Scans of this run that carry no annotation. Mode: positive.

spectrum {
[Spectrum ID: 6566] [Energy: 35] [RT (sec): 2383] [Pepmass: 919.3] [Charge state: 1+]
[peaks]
[757.1,100]
[303.0,77]
[758.2,34]
[465.1,26]
[304.1,10]
[466.0,5]
}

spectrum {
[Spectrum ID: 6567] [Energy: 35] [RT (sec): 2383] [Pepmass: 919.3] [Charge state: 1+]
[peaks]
[758.1,100]
[303.1,68]
[304.1,37]
[759.1,35]
[757.3,34]
[465.1,17]
[466.0,14]
[305.2,6]
[467.0,4]
}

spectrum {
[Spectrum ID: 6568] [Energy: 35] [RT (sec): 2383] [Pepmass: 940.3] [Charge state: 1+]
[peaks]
[921.9,100]
[868.2,89]
[612.2,68]
[778.2,54]
[648.2,44]
[849.9,43]
[891.4,35]
[896.1,33]
[760.7,23]
[854.3,22]
[746.2,20]
[587.1,17]
[895.5,17]
[588.4,17]
}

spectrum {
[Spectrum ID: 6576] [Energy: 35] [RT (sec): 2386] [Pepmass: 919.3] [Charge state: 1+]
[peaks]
[757.0,100]
[303.0,66]
[465.0,22]
[302.3,5]
}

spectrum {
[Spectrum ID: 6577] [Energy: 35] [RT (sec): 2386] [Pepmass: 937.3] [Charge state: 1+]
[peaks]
[611.3,100]
[791.4,42]
[443.2,28]
[692.4,25]
[920.3,11]
[464.3,8]
[710.4,7]
[483.1,6]
[776.1,5]
[575.2,5]
[595.1,4]
[775.5,4]
[847.9,4]
[365.4,4]
}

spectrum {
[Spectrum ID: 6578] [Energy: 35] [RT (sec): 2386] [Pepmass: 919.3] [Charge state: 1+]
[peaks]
[758.1,100]
[303.0,67]
[759.1,45]
[304.1,36]
[757.3,33]
[465.1,17]
[466.0,17]
[305.1,8]
[467.0,5]
}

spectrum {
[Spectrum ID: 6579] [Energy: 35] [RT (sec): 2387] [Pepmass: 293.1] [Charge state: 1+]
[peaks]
[146.9,100]
}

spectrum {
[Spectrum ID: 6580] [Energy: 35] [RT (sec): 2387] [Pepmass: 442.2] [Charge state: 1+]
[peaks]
[304.3,100]
[394.2,90]
[286.1,62]
[160.0,60]
[411.4,56]
[176.1,50]
[424.2,43]
[380.6,39]
[372.2,27]
[194.0,27]
[162.9,26]
[222.1,24]
[401.5,24]
[442.0,22]
}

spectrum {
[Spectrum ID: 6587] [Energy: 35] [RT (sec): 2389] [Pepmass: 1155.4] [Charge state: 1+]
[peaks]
[1137.1,100]
[701.2,4]
[683.2,4]
}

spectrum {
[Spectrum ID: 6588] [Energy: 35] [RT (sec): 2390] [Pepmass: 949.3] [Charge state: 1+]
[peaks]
[787.2,100]
[303.0,73]
[465.2,22]
[786.5,20]
[302.3,7]
}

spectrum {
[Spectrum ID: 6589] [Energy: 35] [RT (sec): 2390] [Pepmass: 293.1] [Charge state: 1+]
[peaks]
[146.9,100]
}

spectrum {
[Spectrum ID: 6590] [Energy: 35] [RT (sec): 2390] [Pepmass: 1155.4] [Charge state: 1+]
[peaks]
[1137.1,100]
[1138.1,14]
[683.1,3]
[701.2,3]
}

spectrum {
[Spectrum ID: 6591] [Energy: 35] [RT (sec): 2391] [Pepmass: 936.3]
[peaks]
[773.7,100]
[303.0,61]
[466.0,53]
[774.4,44]
[539.4,35]
[768.4,30]
[789.8,23]
[607.1,21]
[482.2,21]
[891.4,19]
[696.3,16]
[412.0,16]
[533.2,15]
[592.4,15]
}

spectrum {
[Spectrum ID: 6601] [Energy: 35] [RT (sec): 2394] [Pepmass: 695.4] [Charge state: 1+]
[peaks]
[293.2,100]
[222.1,77]
[474.3,62]
[531.3,46]
[678.4,43]
[457.2,25]
[513.4,18]
[677.3,16]
[221.3,10]
[679.4,6]
[236.1,6]
[294.3,4]
[532.3,4]
}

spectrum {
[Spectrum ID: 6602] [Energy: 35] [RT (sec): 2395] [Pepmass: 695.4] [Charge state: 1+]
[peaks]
[293.2,100]
[222.0,69]
[474.3,53]
[531.3,49]
[678.4,41]
[457.2,29]
[294.2,18]
[532.3,16]
[513.4,15]
[679.3,15]
[475.3,12]
[677.4,12]
[223.1,9]
[221.1,7]
}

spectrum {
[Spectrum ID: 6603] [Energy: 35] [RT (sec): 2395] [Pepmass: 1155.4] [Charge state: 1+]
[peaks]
[1137.1,100]
[683.1,4]
[701.2,4]
[975.1,3]
[863.2,3]
}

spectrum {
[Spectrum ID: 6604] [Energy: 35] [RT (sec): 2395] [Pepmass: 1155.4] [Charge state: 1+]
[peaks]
[1137.1,100]
[1138.2,21]
[701.1,4]
}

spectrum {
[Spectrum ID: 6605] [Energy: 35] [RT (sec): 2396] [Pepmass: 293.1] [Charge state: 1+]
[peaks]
[146.9,100]
}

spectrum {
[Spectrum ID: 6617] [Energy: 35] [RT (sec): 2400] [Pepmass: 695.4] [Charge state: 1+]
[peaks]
[293.2,100]
[222.1,68]
[531.3,56]
[474.3,49]
[678.4,38]
[457.3,32]
[677.4,18]
[513.3,15]
[221.3,6]
[236.1,4]
[679.4,4]
[294.1,3]
}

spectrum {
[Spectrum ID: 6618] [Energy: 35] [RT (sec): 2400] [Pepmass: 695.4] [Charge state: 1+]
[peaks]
[293.2,100]
[222.0,72]
[531.3,57]
[474.3,55]
[678.4,34]
[457.2,30]
[677.5,17]
[294.1,16]
[532.4,16]
[679.4,16]
[513.3,15]
[475.4,14]
[221.2,10]
[223.1,9]
}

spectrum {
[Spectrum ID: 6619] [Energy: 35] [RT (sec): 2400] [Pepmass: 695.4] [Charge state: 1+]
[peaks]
[293.2,100]
[222.1,80]
[532.4,76]
[294.2,75]
[679.4,72]
[475.4,59]
[223.1,43]
[458.3,32]
[474.3,31]
[531.3,23]
[678.4,21]
[514.4,20]
[680.5,20]
[457.3,18]
}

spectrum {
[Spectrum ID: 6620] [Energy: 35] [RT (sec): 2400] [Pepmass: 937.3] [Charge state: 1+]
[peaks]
[774.6,100]
[440.3,46]
[483.1,45]
[877.7,24]
[411.5,19]
[469.5,18]
[757.9,18]
[643.2,18]
[305.2,18]
[919.0,17]
[905.2,16]
[403.2,15]
[319.0,15]
[684.3,14]
}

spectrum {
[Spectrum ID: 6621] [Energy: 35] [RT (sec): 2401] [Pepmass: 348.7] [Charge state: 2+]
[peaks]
[266.2,100]
[531.3,88]
[122.9,45]
[532.3,27]
[257.5,27]
[164.9,17]
[222.0,10]
[474.4,6]
[258.2,5]
[533.5,5]
[267.1,4]
[124.0,4]
}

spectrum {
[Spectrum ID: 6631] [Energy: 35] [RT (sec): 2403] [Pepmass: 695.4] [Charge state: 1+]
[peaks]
[293.2,100]
[222.1,71]
[531.3,54]
[474.3,49]
[678.4,38]
[457.2,32]
[513.3,15]
[677.4,13]
[221.3,8]
[236.1,3]
}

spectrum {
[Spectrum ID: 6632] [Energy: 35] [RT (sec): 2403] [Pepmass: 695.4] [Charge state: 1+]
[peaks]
[293.2,100]
[222.1,71]
[474.3,54]
[531.3,52]
[678.4,41]
[457.2,31]
[679.4,17]
[532.3,16]
[513.3,15]
[475.3,14]
[294.2,14]
[677.4,13]
[221.2,8]
[223.1,8]
}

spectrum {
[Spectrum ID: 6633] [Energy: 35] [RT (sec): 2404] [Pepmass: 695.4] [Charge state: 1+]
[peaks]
[293.2,100]
[222.1,100]
[294.2,88]
[532.3,84]
[679.4,77]
[475.3,70]
[223.1,55]
[458.2,39]
[474.2,36]
[680.4,28]
[531.3,26]
[678.4,25]
[514.4,21]
[457.2,20]
}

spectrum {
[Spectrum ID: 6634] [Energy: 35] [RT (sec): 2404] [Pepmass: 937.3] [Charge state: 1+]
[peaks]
[903.7,100]
[774.6,71]
[483.2,71]
[526.2,32]
[303.1,27]
[775.5,24]
[744.1,24]
[808.3,20]
[686.1,20]
[883.3,19]
[922.3,19]
[919.5,18]
[731.6,16]
[579.5,15]
}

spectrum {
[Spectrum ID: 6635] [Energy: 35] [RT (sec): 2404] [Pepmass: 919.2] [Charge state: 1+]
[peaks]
[757.0,100]
[303.0,71]
[758.1,33]
[465.1,22]
[304.1,10]
[466.1,4]
}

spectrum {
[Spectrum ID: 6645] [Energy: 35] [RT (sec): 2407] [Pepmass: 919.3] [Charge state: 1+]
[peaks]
[757.1,100]
[303.1,70]
[465.1,24]
}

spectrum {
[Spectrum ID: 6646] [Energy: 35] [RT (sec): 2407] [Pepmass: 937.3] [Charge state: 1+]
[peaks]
[918.5,100]
[775.3,87]
[483.1,68]
[303.1,67]
[808.3,54]
[919.5,51]
[904.8,51]
[305.2,45]
[554.2,45]
[848.2,44]
[908.9,41]
[744.8,34]
[477.3,33]
[804.6,32]
}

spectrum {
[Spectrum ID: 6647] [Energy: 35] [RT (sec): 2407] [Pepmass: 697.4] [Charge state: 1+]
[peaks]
[293.2,100]
[222.1,89]
[532.4,78]
[294.2,77]
[679.4,72]
[475.3,69]
[223.1,46]
[458.3,38]
[474.3,27]
[531.3,25]
[678.3,22]
[457.2,20]
[514.4,19]
[680.4,19]
}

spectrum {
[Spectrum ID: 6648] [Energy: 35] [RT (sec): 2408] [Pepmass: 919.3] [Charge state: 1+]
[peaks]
[757.1,100]
[303.0,80]
[758.1,35]
[465.1,25]
[304.0,11]
[466.1,5]
}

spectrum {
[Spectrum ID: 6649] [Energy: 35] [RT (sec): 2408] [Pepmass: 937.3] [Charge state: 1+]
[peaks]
[611.3,100]
[791.4,29]
[443.2,18]
[920.5,17]
[775.9,14]
[692.4,13]
[871.3,12]
[710.4,11]
[921.4,10]
[674.4,9]
[644.2,9]
[863.7,8]
[524.4,7]
[848.3,6]
}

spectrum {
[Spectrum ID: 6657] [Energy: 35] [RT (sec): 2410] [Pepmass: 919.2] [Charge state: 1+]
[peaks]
[757.0,100]
[303.0,66]
[465.1,22]
}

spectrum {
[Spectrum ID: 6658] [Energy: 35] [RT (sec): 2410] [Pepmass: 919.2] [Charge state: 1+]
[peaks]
[757.1,100]
[303.0,71]
[758.1,25]
[465.0,23]
[304.1,10]
[466.1,4]
}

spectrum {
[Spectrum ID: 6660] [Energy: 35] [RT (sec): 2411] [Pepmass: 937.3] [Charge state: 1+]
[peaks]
[611.4,100]
[886.8,56]
[791.2,53]
[774.9,46]
[920.7,44]
[775.6,36]
[706.4,31]
[443.4,30]
[862.5,26]
[776.4,23]
[699.0,23]
[304.2,22]
[895.3,20]
[808.9,19]
}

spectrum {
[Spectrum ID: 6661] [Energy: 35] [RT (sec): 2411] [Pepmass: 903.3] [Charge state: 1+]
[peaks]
[741.1,100]
[287.0,56]
[449.1,20]
}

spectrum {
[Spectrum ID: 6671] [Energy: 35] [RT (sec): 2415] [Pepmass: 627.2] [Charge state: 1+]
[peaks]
[319.1,100]
[480.9,28]
[465.0,3]
}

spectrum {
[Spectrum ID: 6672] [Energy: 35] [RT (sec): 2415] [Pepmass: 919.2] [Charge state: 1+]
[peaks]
[757.1,100]
[303.1,70]
[465.1,22]
}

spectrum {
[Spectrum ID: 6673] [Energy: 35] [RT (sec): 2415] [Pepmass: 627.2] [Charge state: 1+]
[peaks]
[319.1,100]
[320.1,95]
[482.0,48]
[553.3,39]
[481.4,34]
[610.2,27]
[466.0,27]
[464.9,11]
[304.2,10]
[611.5,9]
[361.1,9]
[592.3,8]
[418.4,7]
[310.1,7]
}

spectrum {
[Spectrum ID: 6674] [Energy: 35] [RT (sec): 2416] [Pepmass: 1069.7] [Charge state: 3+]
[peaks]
[1051.7,100]
[1502.5,50]
[1054.0,45]
[1493.2,34]
[1048.2,31]
[1057.4,30]
[1046.0,22]
[1501.8,22]
[1016.5,21]
[1052.4,18]
[1494.1,18]
[1484.6,16]
[1001.9,15]
[1042.6,14]
}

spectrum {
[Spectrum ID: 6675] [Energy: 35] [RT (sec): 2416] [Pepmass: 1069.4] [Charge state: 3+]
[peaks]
[1502.1,100]
[1051.2,77]
[1051.9,77]
[1054.0,73]
[1493.4,47]
[1057.4,45]
[1048.6,32]
[1033.8,32]
[1484.3,28]
[1010.8,28]
[1492.8,25]
[1045.6,25]
[1039.4,22]
[1047.8,21]
}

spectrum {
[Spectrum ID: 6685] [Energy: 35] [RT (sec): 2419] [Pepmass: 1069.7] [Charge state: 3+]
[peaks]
[1051.6,100]
[1054.1,55]
[1502.2,52]
[1057.5,36]
[1039.5,28]
[1493.4,25]
[1045.7,22]
[1016.5,19]
[1048.1,19]
[1484.4,18]
[1494.1,14]
[1052.4,13]
[1033.7,12]
[1027.9,12]
}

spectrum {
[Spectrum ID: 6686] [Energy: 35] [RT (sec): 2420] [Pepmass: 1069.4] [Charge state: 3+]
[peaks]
[1051.6,100]
[1502.1,64]
[1054.0,49]
[1057.3,29]
[1493.6,28]
[1047.9,20]
[1484.2,20]
[1492.8,19]
[1010.6,14]
[996.2,14]
[1485.1,14]
[1048.6,13]
[1016.3,13]
[1039.2,13]
}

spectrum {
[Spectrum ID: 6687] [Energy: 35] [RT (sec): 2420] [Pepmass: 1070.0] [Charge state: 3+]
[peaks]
[1052.0,100]
[1054.0,48]
[1057.5,43]
[1502.7,42]
[1493.3,30]
[1048.4,28]
[1051.2,26]
[1501.8,25]
[1494.2,24]
[1016.6,19]
[1034.3,16]
[1039.7,16]
[1046.1,16]
[1054.8,16]
}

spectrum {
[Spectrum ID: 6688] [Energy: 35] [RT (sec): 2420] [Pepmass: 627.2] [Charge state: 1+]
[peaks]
[319.1,100]
[481.1,27]
[465.0,4]
}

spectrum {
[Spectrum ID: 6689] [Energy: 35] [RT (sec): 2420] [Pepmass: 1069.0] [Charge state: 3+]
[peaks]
[1051.6,100]
[1492.9,50]
[1053.9,48]
[1502.4,43]
[1501.7,43]
[1010.4,31]
[1016.3,30]
[1045.7,29]
[1030.6,29]
[1001.6,27]
[1485.0,24]
[1025.0,24]
[1031.4,22]
[1048.2,22]
}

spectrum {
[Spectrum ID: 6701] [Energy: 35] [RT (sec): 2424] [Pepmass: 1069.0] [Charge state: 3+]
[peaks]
[1051.9,100]
[1054.2,45]
[1502.2,44]
[1493.6,38]
[1048.2,29]
[1057.4,28]
[1051.3,22]
[1028.4,16]
[1484.8,15]
[1016.7,15]
[1492.8,14]
[1039.5,14]
[1045.5,13]
[1502.9,12]
}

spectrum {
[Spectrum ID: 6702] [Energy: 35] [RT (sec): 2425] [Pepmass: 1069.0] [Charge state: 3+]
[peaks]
[1051.6,100]
[1502.0,52]
[1053.9,44]
[1493.5,31]
[1057.1,20]
[1048.1,19]
[1484.3,17]
[1045.7,15]
[1010.5,14]
[1039.4,13]
[1033.7,12]
[1324.1,12]
[1016.5,11]
[1492.8,11]
}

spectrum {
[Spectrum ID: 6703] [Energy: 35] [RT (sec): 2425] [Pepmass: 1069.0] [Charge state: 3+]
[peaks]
[1052.1,100]
[1051.5,69]
[1057.7,67]
[1502.6,61]
[1054.1,58]
[1494.1,51]
[1048.4,35]
[1016.5,33]
[1045.8,30]
[1039.7,28]
[1054.8,24]
[1484.6,24]
[1493.3,22]
[1485.5,22]
}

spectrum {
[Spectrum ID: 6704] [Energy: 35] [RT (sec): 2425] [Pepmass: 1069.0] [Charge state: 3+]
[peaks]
[1051.6,100]
[1502.1,81]
[1493.1,60]
[1054.0,59]
[1048.0,28]
[1493.9,27]
[1031.3,26]
[1324.1,25]
[1048.7,25]
[1046.1,23]
[1028.5,21]
[1057.3,21]
[1044.9,18]
[1042.9,18]
}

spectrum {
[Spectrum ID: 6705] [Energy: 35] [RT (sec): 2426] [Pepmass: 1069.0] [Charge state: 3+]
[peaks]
[1052.0,100]
[1502.7,62]
[1054.2,36]
[1054.9,34]
[1493.7,33]
[1494.5,33]
[1057.6,32]
[1052.8,30]
[1485.4,28]
[1040.1,28]
[1058.2,23]
[1046.4,20]
[1034.4,19]
[1503.4,19]
}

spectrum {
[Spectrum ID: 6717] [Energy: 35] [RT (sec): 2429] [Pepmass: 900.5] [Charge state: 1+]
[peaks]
[882.5,100]
}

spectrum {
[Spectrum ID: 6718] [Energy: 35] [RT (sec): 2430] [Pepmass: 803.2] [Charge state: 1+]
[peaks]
[640.6,100]
[784.6,40]
[641.5,31]
[756.5,14]
[639.4,11]
[779.7,11]
[682.5,8]
[786.2,8]
[619.2,7]
[479.0,6]
[378.4,5]
[321.0,5]
[648.7,5]
[257.0,5]
}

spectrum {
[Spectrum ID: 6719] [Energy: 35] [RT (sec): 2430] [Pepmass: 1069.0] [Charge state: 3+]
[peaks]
[1051.9,100]
[1054.2,37]
[1502.6,31]
[1494.1,30]
[1057.9,24]
[1493.3,18]
[1039.7,17]
[1048.3,16]
[1045.5,15]
[1057.3,14]
[1485.1,13]
[1011.0,12]
[1031.3,12]
[1016.7,11]
}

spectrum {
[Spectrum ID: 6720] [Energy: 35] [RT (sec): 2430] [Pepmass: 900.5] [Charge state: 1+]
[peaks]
[882.5,100]
[883.4,40]
}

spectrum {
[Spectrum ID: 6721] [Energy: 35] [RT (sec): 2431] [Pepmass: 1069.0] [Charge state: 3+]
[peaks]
[1051.5,100]
[1502.2,88]
[1493.3,55]
[1054.2,48]
[1047.9,27]
[1039.8,26]
[1010.8,25]
[1034.2,22]
[972.7,22]
[1306.5,21]
[1045.5,21]
[1019.6,20]
[1028.3,20]
[1484.2,19]
}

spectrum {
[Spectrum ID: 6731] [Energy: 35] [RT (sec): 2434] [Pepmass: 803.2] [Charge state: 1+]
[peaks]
[784.5,100]
[640.5,66]
[641.5,62]
[785.3,46]
[666.0,12]
[622.6,11]
[767.3,8]
[492.3,8]
[258.3,8]
[679.0,7]
[786.5,7]
[417.1,7]
[474.5,7]
[718.5,6]
}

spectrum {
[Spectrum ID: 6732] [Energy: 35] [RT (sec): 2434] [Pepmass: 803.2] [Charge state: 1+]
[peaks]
[785.3,100]
[641.4,60]
[786.1,31]
[642.5,29]
[786.8,17]
[731.0,15]
[577.6,13]
[758.4,12]
[640.5,11]
[648.2,10]
[630.5,9]
[688.3,8]
[733.2,7]
[540.9,7]
}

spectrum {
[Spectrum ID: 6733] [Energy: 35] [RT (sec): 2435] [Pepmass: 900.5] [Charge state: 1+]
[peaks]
[882.5,100]
}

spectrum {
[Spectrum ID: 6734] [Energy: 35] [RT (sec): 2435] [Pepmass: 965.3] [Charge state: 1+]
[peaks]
[948.9,100]
[934.9,91]
[953.0,68]
[927.7,56]
[930.3,47]
[944.7,45]
[953.7,44]
[951.1,33]
[946.5,33]
[936.1,32]
[925.8,31]
[802.6,24]
[918.8,19]
[950.1,19]
}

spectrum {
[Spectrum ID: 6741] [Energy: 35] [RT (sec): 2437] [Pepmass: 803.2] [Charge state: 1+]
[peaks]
[640.5,100]
[784.3,82]
[641.6,47]
[682.5,18]
[785.4,17]
[767.2,14]
[622.3,12]
[622.9,10]
[659.3,8]
[593.1,8]
[623.6,7]
[763.1,7]
[647.6,7]
[600.7,6]
}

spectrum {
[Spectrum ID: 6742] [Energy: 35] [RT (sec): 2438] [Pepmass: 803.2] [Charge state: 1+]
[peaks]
[786.3,100]
[641.4,88]
[785.2,76]
[792.7,45]
[787.7,43]
[642.3,37]
[626.3,29]
[640.4,28]
[694.4,28]
[722.7,26]
[793.4,20]
[623.0,17]
[772.4,15]
[474.6,14]
}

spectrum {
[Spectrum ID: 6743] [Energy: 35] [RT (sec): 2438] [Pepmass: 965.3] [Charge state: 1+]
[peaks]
[802.4,100]
[950.8,65]
[921.7,44]
[949.0,43]
[935.4,41]
[923.1,41]
[954.2,29]
[914.8,25]
[934.4,23]
[947.8,22]
[953.3,20]
[713.3,20]
[803.7,18]
[773.5,15]
}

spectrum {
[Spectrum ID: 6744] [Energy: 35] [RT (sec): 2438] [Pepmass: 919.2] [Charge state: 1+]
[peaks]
[757.1,100]
[303.0,65]
[465.1,22]
}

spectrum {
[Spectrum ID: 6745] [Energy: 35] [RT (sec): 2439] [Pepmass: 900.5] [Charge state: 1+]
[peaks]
[882.6,100]
}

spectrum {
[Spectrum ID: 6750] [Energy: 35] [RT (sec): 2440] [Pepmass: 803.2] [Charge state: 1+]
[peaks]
[785.4,100]
[641.5,97]
[640.5,41]
[642.6,37]
[786.2,36]
[293.0,33]
[771.0,21]
[622.9,20]
[794.6,18]
[790.5,15]
[612.5,14]
[707.5,14]
[768.4,13]
[253.1,12]
}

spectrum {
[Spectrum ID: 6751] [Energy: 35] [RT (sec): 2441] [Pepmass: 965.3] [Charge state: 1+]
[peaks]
[935.1,100]
[949.3,53]
[803.3,42]
[946.6,38]
[922.2,37]
[863.8,34]
[926.4,33]
[682.5,33]
[953.1,28]
[938.4,25]
[818.6,19]
[921.5,18]
[737.7,18]
[820.5,16]
}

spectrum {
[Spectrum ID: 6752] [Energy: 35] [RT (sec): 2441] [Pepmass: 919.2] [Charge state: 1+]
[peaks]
[757.1,100]
[303.0,76]
[465.0,24]
}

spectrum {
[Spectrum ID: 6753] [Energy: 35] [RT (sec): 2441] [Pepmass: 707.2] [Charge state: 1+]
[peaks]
[514.9,100]
[323.1,29]
[355.0,15]
[544.2,11]
[496.9,10]
[341.0,9]
[514.3,8]
[689.3,6]
[688.3,6]
[625.5,3]
[498.1,3]
}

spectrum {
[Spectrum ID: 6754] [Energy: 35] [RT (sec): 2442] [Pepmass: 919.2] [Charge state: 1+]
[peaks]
[757.1,100]
[303.0,82]
[758.1,47]
[465.0,25]
[304.1,15]
[466.1,7]
}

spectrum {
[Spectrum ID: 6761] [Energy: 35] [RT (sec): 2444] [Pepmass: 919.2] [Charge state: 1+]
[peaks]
[757.1,100]
[303.0,77]
[465.1,23]
}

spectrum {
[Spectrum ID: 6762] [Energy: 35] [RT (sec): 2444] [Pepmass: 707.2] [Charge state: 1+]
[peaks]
[514.9,100]
[323.1,36]
[354.9,16]
[341.1,9]
[689.4,7]
[544.0,7]
[496.7,7]
[688.2,5]
[513.5,4]
[295.0,3]
}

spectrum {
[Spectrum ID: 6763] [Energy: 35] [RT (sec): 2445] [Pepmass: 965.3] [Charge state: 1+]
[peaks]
[928.3,100]
[804.1,88]
[921.1,81]
[863.3,73]
[909.1,64]
[951.4,61]
[949.6,56]
[937.5,55]
[930.7,54]
[803.0,49]
[729.5,46]
[933.9,44]
[657.8,33]
[920.2,33]
}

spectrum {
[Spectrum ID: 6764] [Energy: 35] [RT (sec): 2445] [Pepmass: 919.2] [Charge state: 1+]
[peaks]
[757.1,100]
[303.1,95]
[758.1,61]
[465.1,29]
[304.1,20]
[466.1,9]
}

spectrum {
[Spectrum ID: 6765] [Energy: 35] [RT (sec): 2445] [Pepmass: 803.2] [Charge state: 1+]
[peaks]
[772.5,100]
[642.4,80]
[723.9,72]
[497.2,65]
[787.5,43]
[759.1,39]
[786.4,37]
[625.6,29]
[578.2,26]
[788.7,25]
[463.5,25]
[735.0,25]
[784.8,22]
[577.5,21]
}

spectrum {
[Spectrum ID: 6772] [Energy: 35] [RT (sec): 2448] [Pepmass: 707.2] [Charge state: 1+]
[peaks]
[515.0,100]
[323.0,32]
[341.0,12]
[355.1,10]
[469.0,5]
[497.2,5]
[496.6,5]
[625.1,4]
[689.2,4]
[626.0,3]
}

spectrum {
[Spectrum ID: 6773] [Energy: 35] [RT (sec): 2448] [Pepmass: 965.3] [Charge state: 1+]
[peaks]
[804.3,100]
[863.2,94]
[909.5,90]
[919.1,88]
[947.9,77]
[951.0,73]
[937.0,68]
[831.3,67]
[942.9,65]
[852.4,62]
[819.7,54]
[785.3,52]
[912.9,52]
[948.5,52]
}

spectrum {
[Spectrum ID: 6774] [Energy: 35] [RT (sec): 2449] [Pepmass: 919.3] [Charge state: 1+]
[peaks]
[757.1,100]
[303.0,83]
[758.1,50]
[465.1,26]
[304.1,15]
[466.1,6]
}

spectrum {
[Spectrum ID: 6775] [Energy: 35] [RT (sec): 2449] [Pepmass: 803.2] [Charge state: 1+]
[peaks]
[724.1,100]
[786.7,49]
[497.0,26]
[787.7,25]
[691.9,22]
[723.0,21]
[725.1,18]
[745.4,17]
[793.9,17]
[781.1,16]
[610.0,14]
[750.1,14]
[583.7,13]
[709.2,13]
}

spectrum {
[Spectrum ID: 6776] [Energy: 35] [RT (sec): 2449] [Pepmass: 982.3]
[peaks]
[959.5,100]
[970.3,88]
[955.0,38]
[968.2,38]
[965.9,35]
[952.4,27]
[953.3,27]
[934.0,26]
[948.8,26]
[963.9,25]
[930.9,25]
[950.4,23]
[945.9,22]
[968.9,17]
}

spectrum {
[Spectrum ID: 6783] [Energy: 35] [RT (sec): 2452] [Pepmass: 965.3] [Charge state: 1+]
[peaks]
[804.4,100]
[928.0,36]
[948.2,30]
[803.0,29]
[785.1,27]
[936.7,26]
[906.0,26]
[524.6,25]
[912.3,22]
[947.2,20]
[758.4,18]
[919.2,17]
[930.1,15]
[772.3,15]
}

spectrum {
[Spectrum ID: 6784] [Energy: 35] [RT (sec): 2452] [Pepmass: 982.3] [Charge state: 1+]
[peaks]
[963.7,100]
[959.3,91]
[948.3,81]
[964.4,78]
[954.5,70]
[968.3,64]
[965.9,62]
[942.0,59]
[961.9,51]
[952.6,47]
[953.5,45]
[969.0,40]
[970.8,34]
[938.3,34]
}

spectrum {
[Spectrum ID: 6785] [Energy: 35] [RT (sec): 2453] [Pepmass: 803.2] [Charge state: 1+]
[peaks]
[787.1,100]
[770.5,56]
[724.0,55]
[497.2,29]
[773.3,28]
[642.4,26]
[769.4,18]
[367.3,16]
[692.5,16]
[574.0,16]
[257.1,15]
[350.2,14]
[710.5,12]
[708.7,12]
}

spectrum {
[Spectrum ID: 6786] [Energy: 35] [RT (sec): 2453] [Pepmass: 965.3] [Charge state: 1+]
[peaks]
[805.3,100]
[928.2,77]
[804.3,52]
[933.1,44]
[775.3,38]
[746.3,38]
[949.2,32]
[756.5,32]
[920.4,30]
[952.6,26]
[797.0,23]
[642.6,22]
[930.0,18]
[510.3,14]
}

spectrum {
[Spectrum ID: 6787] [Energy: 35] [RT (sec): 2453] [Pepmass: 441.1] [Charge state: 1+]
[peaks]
[423.3,100]
[422.4,78]
[224.1,38]
[405.5,20]
[268.4,19]
[432.6,16]
[409.2,12]
[163.0,11]
[384.9,10]
[395.4,8]
[411.5,8]
[424.2,8]
[397.1,7]
[294.1,7]
}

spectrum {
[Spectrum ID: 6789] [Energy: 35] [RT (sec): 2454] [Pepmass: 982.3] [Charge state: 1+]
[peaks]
[964.0,100]
[970.8,68]
[959.4,43]
[929.7,39]
[953.5,31]
[790.4,30]
[950.5,29]
[867.7,25]
[966.3,24]
[915.9,24]
[946.5,22]
[955.1,18]
[968.3,18]
[918.0,18]
}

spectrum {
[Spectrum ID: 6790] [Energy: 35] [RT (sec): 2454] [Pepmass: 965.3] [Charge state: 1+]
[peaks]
[928.1,100]
[956.0,93]
[804.2,66]
[805.3,65]
[921.7,54]
[917.6,53]
[916.2,45]
[949.7,43]
[945.7,40]
[913.5,40]
[933.5,39]
[926.4,31]
[910.5,28]
[829.7,28]
}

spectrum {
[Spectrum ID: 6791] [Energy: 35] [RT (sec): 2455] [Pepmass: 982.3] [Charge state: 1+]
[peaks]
[965.5,100]
[950.1,73]
[948.5,59]
[928.1,48]
[967.7,44]
[964.3,35]
[944.2,35]
[955.0,35]
[901.8,31]
[888.0,31]
[951.8,30]
[935.1,29]
[958.7,26]
[961.7,23]
}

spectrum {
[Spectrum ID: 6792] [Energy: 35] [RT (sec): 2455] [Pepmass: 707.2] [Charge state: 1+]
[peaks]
[516.1,100]
[515.0,84]
[690.4,73]
[664.8,49]
[689.2,44]
[546.2,43]
[323.1,37]
[488.3,21]
[324.1,20]
[221.3,19]
[354.9,18]
[445.0,16]
[399.5,15]
[663.6,15]
}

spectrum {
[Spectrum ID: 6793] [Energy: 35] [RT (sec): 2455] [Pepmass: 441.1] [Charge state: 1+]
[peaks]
[423.4,100]
[422.7,95]
[163.0,36]
[405.5,28]
[268.4,24]
[424.4,17]
[369.2,17]
[413.1,15]
[224.1,14]
[433.2,14]
[398.7,13]
[292.4,12]
[411.0,11]
[409.0,11]
}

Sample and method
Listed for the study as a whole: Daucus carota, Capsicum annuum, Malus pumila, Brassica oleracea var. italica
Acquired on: LTQ-FT (Thermo Fisher Scientific)
Sample: tissue: fruit; isolate: KDRI2022_SE62_KP006; organism: Solanum melongena
Dataset: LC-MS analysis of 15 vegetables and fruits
